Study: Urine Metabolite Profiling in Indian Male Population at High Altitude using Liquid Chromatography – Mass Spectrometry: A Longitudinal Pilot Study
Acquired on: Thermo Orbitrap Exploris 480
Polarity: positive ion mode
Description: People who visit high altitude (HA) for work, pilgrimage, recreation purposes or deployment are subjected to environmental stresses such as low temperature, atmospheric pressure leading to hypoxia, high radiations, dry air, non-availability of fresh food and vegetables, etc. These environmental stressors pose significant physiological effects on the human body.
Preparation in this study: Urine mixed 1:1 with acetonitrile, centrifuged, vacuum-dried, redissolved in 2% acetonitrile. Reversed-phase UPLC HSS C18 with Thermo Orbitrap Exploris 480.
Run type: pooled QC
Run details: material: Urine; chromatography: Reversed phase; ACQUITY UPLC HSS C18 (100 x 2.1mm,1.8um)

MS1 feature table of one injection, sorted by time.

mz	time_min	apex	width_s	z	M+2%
203.103	1.32	5.6e6	6	-	-
186.113	1.32	5.5e6	5	-	-
226.108	1.32	3.3e6	6	-	-
175.087	1.32	2.9e6	4	-	-
290.160	1.32	2.5e6	9	-	-
184.060	1.32	2.5e6	6	-	-
288.119	1.34	1.4e7	17	1	-
221.092	1.34	1.4e7	6	-	-
257.113	1.34	8.7e6	12	-	-
203.122	1.34	7.8e6	10	-	-
271.140	1.34	7.6e6	6	-	-
190.108	1.34	3.4e6	6	-	-
361.209	1.34	3.3e6	6	-	-
233.150	1.34	3.2e6	6	-	-
419.149	1.34	2.7e6	5	-	-
275.124	1.35	1.8e7	6	-	-
502.156	1.35	1.6e7	5	1	-
301.085	1.35	6.3e6	5	-	-
137.060	1.35	5.7e6	5	-	-
192.069	1.35	4.3e6	6	-	-
383.095	1.35	4.0e6	6	-	-
399.069	1.35	3.3e6	5	-	-
167.082	1.35	3.1e6	5	-	-
142.123	1.35	2.9e6	5	-	-
447.144	1.35	2.6e6	5	-	-
180.052	1.35	2.6e6	7	-	-
389.124	1.35	2.5e6	4	-	-
421.146	1.37	1.0e7	6	1	-
568.170	1.37	7.1e6	6	1	-
176.092	1.37	6.4e6	12	-	-
132.048	1.37	6.0e6	5	-	-
194.118	1.37	3.1e6	5	-	-
470.130	1.37	3.1e6	8	-	-
160.097	1.37	2.5e6	7	-	-
229.118	1.38	1.1e7	12	1	-
172.108	1.38	1.0e7	5	-	-
245.161	1.38	9.2e6	6	-	-
187.144	1.38	5.6e6	5	-	-
528.139	1.38	4.7e6	5	-	-
234.134	1.38	3.5e6	6	-	-
